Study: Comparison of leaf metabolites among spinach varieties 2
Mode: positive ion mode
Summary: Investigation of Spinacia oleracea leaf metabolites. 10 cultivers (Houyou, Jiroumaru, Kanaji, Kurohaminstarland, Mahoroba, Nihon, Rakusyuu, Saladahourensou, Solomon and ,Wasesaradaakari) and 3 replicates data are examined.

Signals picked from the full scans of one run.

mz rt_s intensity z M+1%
609.218 1350 2.4e4 - -
1140.651 1350 1.4e4 - -
415.216 1352 3.6e4 - -
359.734 1352 2.1e4 - -
215.840 1352 1.7e4 - -
179.869 1352 1.6e4 - -
1105.545 1354 3.4e4 - -
921.295 1354 3.1e4 - -
359.737 1354 2.3e4 - -
269.802 1354 2.2e4 - -
215.844 1354 1.7e4 - -
376.033 1354 1.3e4 - -
541.281 1355 3.7e4 - -
457.207 1355 2.5e4 - -
269.800 1355 1.9e4 - -
269.805 1355 1.7e4 - -
492.245 1355 1.6e4 - -
551.352 1355 1.4e4 - -
269.807 1357 1.5e4 - -
405.207 1357 1.4e4 - -
469.354 1359 1.6e4 - -
502.543 1361 3.0e4 - -
690.959 1363 4.1e4 - -
502.512 1363 1.5e4 - -
381.036 1363 1.4e4 - -
614.194 1364 4.4e4 - -
833.212 1364 3.4e4 - -
619.202 1364 2.9e4 - -
359.728 1366 1.7e4 - -
215.842 1368 1.6e4 - -
325.173 1368 1.4e4 - -
460.665 1370 2.3e4 - -
266.233 1370 2.1e4 - -
359.742 1370 1.8e4 - -
215.845 1370 1.4e4 - -
179.870 1370 1.4e4 - -
552.805 1373 2.7e4 - -
425.235 1373 2.1e4 - -
520.233 1373 2.0e4 - -
611.287 1373 1.8e4 - -
368.538 1375 1.4e4 - -
394.843 1377 4.1e4 - -
502.524 1377 3.4e4 - -
460.650 1377 3.2e4 - -
552.775 1378 4.5e4 - -
294.596 1378 2.3e4 - -
484.185 1378 1.9e4 - -
789.674 1380 4.3e4 - -
1381.886 1380 3.6e4 - -
827.405 1380 3.4e4 - -
467.159 1380 3.0e4 - -
1105.522 1380 2.9e4 - -
1119.521 1380 2.3e4 - -
695.364 1382 4.1e4 - -
519.332 1382 3.4e4 - -
394.858 1384 3.4e4 - -
460.668 1384 3.0e4 - -
502.547 1384 3.0e4 - -
591.207 1386 3.4e4 - -
154.173 1386 1.7e4 - -
179.868 1386 1.5e4 - -
626.245 1388 4.1e4 - -
425.223 1388 3.7e4 - -
921.290 1388 3.2e4 - -
368.528 1388 2.8e4 - -
215.841 1390 2.0e4 - -
269.803 1392 2.3e4 - -
609.266 1392 1.8e4 - -
394.849 1393 4.0e4 - -
502.529 1393 3.2e4 - -
368.525 1393 2.3e4 - -
539.610 1393 1.8e4 - -
215.842 1393 1.7e4 - -
325.170 1393 1.5e4 - -
612.208 1393 1.3e4 - -
425.217 1395 3.1e4 - -
460.652 1395 3.1e4 - -
1105.532 1395 2.9e4 - -
345.490 1395 2.0e4 - -
359.732 1395 2.0e4 - -
614.172 1399 2.1e4 - -
789.654 1400 4.1e4 - -
394.835 1400 3.8e4 - -
502.515 1400 3.6e4 - -
425.205 1400 3.5e4 - -
460.640 1400 3.2e4 - -
921.257 1400 3.2e4 - -
857.104 1402 3.2e4 - -
460.646 1402 3.1e4 - -
425.210 1402 3.1e4 - -
592.203 1402 2.7e4 - -
368.517 1402 2.7e4 - -
1097.717 1402 1.7e4 - -
179.868 1402 1.6e4 - -
1026.006 1402 1.5e4 - -
325.163 1402 1.5e4 - -
539.591 1404 1.9e4 - -
381.036 1404 1.4e4 - -
269.138 1404 1.3e4 - -
394.832 1406 3.0e4 - -
